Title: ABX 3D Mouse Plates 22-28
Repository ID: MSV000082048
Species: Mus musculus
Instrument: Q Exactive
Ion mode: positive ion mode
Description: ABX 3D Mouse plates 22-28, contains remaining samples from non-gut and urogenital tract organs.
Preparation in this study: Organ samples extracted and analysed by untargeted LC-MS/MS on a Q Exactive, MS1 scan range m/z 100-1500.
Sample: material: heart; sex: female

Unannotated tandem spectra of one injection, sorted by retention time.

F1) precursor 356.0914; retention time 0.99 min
210.0220 100
338.0788 14
339.0642 9
212.0367 7

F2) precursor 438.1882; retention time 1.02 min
184.0731 100
104.1067 38
86.0963 11
299.9306 7

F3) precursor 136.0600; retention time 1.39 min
136.0617 100
55.9348 5
90.9477 4
91.0543 4
72.9373 4
79.0542 3
109.0647 3
81.0699 3
107.9511 3
56.9652 2

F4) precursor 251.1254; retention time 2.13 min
251.1249 100
232.9284 19
207.1002 7
132.0806 5
148.8427 3
171.8461 3
90.8763 3
69.9833 3
233.9325 3

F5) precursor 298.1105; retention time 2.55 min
298.1076 100
255.0910 7
146.0606 5
157.9449 5

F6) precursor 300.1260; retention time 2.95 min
300.1258 100
178.0170 30
102.0916 6
81.0702 6
166.0937 4

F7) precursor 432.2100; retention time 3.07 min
432.2117 100
136.0620 13
156.9327 10
219.1059 9
86.0962 8
57.9287 7

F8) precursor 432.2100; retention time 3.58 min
432.2071 100
372.8072 7
372.8505 7

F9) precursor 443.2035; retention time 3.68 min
193.8825 100
84.1067 78

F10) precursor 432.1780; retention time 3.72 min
199.1114 100
291.1596 70
105.0699 55
79.0542 46
173.0974 43
129.0695 41
62.0603 38
71.0596 37
157.0996 36

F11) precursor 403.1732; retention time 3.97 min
403.1694 100
107.0493 12
111.0440 11
81.0699 10
81.0336 10
57.0339 10
105.0696 10
361.9670 7
147.0802 7
301.7266 7

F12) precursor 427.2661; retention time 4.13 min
427.2658 100
81.0699 1
409.1671 1
252.9029 1
207.9963 1

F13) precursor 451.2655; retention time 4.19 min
451.2688 100
386.2068 4
296.1331 3
328.9938 3
83.0487 3

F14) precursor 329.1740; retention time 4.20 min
329.1720 100
184.0738 21
104.1072 10
86.0962 10
174.9865 6
263.3299 6
221.0321 6
106.9494 5

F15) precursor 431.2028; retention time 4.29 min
111.0440 100
187.0948 70
219.0820 60
129.0542 57
414.1644 56
213.2552 52
95.0851 52
79.0543 52
81.0704 50
112.9080 46

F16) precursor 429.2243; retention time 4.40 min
184.0726 100
178.1795 95
385.1996 91
370.6628 82
324.0522 81
101.0635 70

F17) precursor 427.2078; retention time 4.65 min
427.2085 100
136.0616 1
404.3059 1
326.9101 1
61.0454 1

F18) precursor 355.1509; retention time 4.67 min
355.1510 100
294.2417 9
131.0853 8
159.1166 7
105.0701 7
93.0698 7
155.0854 6
225.1282 6
149.0591 5
67.0546 5

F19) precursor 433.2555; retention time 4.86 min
433.2587 100
109.0646 5
81.0699 4
415.2450 4
79.0543 4
93.0694 4
197.2112 3
67.0548 3
133.0639 3
105.0700 3

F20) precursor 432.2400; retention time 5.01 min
432.2441 100
184.0728 9
107.0852 8
119.0856 8
67.0542 8
93.0699 7
125.0873 6
252.1559 6
336.9685 6
159.9242 6

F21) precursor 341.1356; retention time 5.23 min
341.1353 100
80.9480 9
323.2005 8
81.0699 7
85.0284 7
151.0837 6
213.7552 5
176.8328 5
95.0855 5
59.0027 4

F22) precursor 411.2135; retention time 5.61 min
411.2156 100
184.0736 8
81.8935 2

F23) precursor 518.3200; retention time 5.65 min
184.0731 100
104.1070 30
86.0965 24

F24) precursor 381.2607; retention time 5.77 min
381.2605 100
209.1146 1

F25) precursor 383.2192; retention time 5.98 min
383.2187 100
184.0735 31
86.0966 3
125.0000 3
297.7845 3

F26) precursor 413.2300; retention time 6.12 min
413.2294 100
184.0730 16
192.0036 2
145.6903 1
81.5045 1
97.2126 1
56.2574 1

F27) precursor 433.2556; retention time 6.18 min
433.2572 100
184.0734 49
86.0965 8
124.9998 4
185.0769 2
67.0547 2
70.9894 2
325.8037 2
157.1013 2
51.9764 2

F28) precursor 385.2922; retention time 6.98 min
385.2933 100
184.0730 15
86.0966 7
324.3270 6
324.0134 4

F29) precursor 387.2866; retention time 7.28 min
387.2872 100
369.2747 11
184.0735 3
86.0965 2

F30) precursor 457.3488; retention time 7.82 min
457.3494 100
184.0729 11
86.0965 8
262.1638 2
192.0213 2
57.0705 1

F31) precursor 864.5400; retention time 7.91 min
184.0732 100
86.0965 40
185.0763 12
681.4655 5
124.9995 4
146.9815 3

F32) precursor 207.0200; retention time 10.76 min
115.9639 100
133.9745 25
184.0008 12
165.9911 9
165.1130 4
156.9906 3
58.0656 3

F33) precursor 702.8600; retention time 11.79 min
226.9513 100
158.9640 58
90.9766 49
362.9262 14
294.9388 5

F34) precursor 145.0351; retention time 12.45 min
122.0191 100
121.9661 78
62.9294 13
84.9597 13
103.9556 10
118.9671 8
126.9555 7
97.0077 6
55.9348 4
72.9373 4
